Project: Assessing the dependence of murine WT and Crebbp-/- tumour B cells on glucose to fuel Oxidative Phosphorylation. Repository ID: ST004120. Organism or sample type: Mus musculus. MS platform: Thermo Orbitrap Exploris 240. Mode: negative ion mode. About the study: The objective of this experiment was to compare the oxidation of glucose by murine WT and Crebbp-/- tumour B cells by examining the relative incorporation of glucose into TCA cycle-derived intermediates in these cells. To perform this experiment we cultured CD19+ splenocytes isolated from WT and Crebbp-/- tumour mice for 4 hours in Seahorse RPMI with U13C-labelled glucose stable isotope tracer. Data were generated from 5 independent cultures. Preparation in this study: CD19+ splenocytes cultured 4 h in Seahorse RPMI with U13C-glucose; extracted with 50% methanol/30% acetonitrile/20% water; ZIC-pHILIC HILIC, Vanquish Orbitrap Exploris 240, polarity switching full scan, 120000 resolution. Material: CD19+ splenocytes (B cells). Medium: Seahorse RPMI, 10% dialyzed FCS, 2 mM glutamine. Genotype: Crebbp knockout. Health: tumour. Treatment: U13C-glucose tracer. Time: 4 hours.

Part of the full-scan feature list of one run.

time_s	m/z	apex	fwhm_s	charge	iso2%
910	162.956	4.3e5	13	-	-
910	780.761	4.1e5	7	-	-
910	508.837	3.9e5	12	-	-
910	334.886	3.5e5	10	-	-
910	124.002	3.0e5	16	-	-
910	817.398	2.9e5	6	-	-
910	389.877	2.8e5	11	-	-
910	294.893	2.7e5	10	-	-
910	187.955	2.0e5	15	-	-
910	74.025	2.0e5	33	-	-
910	82.975	2.0e5	14	-	-
910	704.106	1.8e5	18	3	-
910	266.929	1.7e5	15	-	-
910	800.770	1.7e5	11	-	-
910	164.978	1.7e5	7	-	-
910	417.856	1.6e5	9	-	-
910	282.940	1.6e5	12	-	-
910	226.930	1.6e5	9	-	-
910	253.927	1.4e5	11	-	-
910	79.863	1.3e5	15	-	-
910	708.271	1.3e5	7	-	-
910	399.884	1.3e5	11	-	-
910	676.112	1.3e5	14	-	-
910	352.862	1.2e5	10	-	-
910	527.330	1.2e5	18	-	-
910	73.976	1.2e5	18	-	-
910	644.298	1.2e5	10	-	-
910	874.046	1.1e5	17	-	-
910	84.991	9.5e4	17	-	-
910	162.968	9.2e4	12	-	-
910	844.076	8.8e4	11	-	-
910	348.912	7.5e4	9	-	-
910	91.971	6.4e4	6	-	-
911	789.404	6.8e5	17	-	-
911	246.942	6.7e5	10	-	-
911	295.405	5.8e5	11	-	-
911	707.770	5.7e5	17	-	-
911	643.797	5.5e5	10	-	-
911	310.935	5.3e5	11	-	-
911	666.281	4.8e5	17	2	-
